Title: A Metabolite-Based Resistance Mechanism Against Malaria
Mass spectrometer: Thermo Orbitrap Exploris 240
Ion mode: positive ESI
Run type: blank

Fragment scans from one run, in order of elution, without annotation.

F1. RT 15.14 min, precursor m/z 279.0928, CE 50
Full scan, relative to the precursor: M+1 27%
50.0221   3577, 186.9624   3394, 243.1869   5967, 279.0948   10000

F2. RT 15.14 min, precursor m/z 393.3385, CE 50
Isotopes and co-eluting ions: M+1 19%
60.9958   3027, 62.0517   3308, 190.1190   3074, 322.2518   10000

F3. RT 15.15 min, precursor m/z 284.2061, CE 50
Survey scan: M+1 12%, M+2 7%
73.2678   6543, 74.5408   6484, 79.9592   7754, 114.5729   6138, 121.4572   6084, 228.4247   10000

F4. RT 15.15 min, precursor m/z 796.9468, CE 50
87.7666   7368, 93.3044   7622, 110.0717   9268, 142.5659   10000, 220.8680   8242, 263.3531   8379

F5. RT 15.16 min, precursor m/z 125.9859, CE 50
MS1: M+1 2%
84.9597   10000, 87.0067   4121, 111.0878   4326, 111.3493   4338

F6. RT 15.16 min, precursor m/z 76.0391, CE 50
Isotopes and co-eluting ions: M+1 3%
76.0393   10000

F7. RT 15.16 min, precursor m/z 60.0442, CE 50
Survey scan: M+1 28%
42.0337   214, 43.0178   3545, 60.0443   10000

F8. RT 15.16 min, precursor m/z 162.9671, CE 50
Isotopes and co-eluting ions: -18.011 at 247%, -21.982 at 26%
44.7580   7061, 64.3211   7842, 84.0710   6489, 94.2311   10000, 107.8926   6685

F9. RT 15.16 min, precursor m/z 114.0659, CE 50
44.0493   10000, 72.0808   3694, 80.9269   1807, 83.8721   1855, 114.0665   9312

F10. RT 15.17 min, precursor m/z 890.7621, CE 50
418.8374   9701, 437.5830   10000, 740.4331   9949

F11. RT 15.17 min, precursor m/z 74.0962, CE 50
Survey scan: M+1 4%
46.0651   1102, 74.0964   10000

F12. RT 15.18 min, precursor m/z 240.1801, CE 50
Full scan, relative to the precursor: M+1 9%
52.6183   10000, 86.9178   9448, 126.2733   9712, 147.0410   8247

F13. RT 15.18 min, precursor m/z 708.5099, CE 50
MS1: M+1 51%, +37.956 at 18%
94.1082   6401, 123.9300   6304, 136.9490   7881, 297.6884   6543, 495.2664   8599, 498.3029   7026, 551.3369   10000

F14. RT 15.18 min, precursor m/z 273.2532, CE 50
54.5637   6919, 56.4626   5635, 67.9202   5498, 82.8132   5234, 97.2760   5376, 112.4985   5654, 113.7880   5054, 115.2104   5664, 131.5415   5713, 180.0806   10000

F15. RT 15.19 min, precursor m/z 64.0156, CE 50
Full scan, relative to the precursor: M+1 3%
40.3965   10000

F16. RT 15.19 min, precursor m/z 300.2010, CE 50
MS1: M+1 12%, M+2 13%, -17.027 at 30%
52.4236   9727, 55.5000   9893, 67.0598   9336, 76.3249   10000, 154.1781   9077, 194.7099   9644

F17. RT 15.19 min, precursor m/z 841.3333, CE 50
549.4446   10000

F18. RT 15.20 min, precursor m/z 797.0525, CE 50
104.5739   7207, 110.0714   10000, 127.6781   6050, 135.1373   6919, 289.4290   6797, 428.6750   6470

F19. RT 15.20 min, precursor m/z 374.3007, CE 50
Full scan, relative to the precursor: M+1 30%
60.1801   6885, 82.0766   7373, 104.2533   6616, 140.4651   7129, 147.5322   7031, 175.3980   6992, 228.4157   10000, 272.9322   6982

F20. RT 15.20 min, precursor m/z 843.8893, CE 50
95.0088   2957, 110.0714   10000, 131.9804   3564, 220.8642   2671, 411.2542   2773, 418.2625   2898, 426.4465   2842, 505.7560   3223, 728.5599   3118

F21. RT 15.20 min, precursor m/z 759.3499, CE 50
110.0716   10000, 245.5537   5684, 395.2377   6494

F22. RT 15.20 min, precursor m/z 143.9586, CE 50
43.5399   2424, 64.7291   2390, 66.5637   2517, 72.0808   10000, 93.1262   2397, 94.1635   2522, 111.0967   2362

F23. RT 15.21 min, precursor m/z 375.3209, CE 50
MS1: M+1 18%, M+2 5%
60.9232   8364, 92.4698   9937, 178.6322   9517, 208.6497   9253, 343.9268   10000

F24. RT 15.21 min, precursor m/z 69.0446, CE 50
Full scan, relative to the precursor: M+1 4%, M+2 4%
51.1865   768, 69.0446   10000

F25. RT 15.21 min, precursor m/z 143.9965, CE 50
45.0467   4382, 53.1318   4343, 55.2090   4797, 72.0808   10000, 86.5565   4241, 106.1087   4495, 126.2730   4292

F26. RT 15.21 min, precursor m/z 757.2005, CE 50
110.0722   9019, 111.4584   9688, 118.6841   8359, 179.1636   10000, 387.6680   8560

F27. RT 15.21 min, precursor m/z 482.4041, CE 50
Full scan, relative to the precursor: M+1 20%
53.9338   7808, 57.2723   8130, 68.8317   7393, 107.8845   8389, 124.5896   10000, 258.9614   8052

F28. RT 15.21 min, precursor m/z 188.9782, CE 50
45.7613   7109, 61.3655   7314, 62.2505   10000, 68.8171   8643, 164.4432   7666

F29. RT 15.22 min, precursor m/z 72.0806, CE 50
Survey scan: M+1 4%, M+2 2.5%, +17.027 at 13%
55.0543   3059, 72.0807   10000

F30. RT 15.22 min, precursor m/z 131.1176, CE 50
44.0492   2637, 64.9541   2178, 70.0651   2578, 131.1180   10000
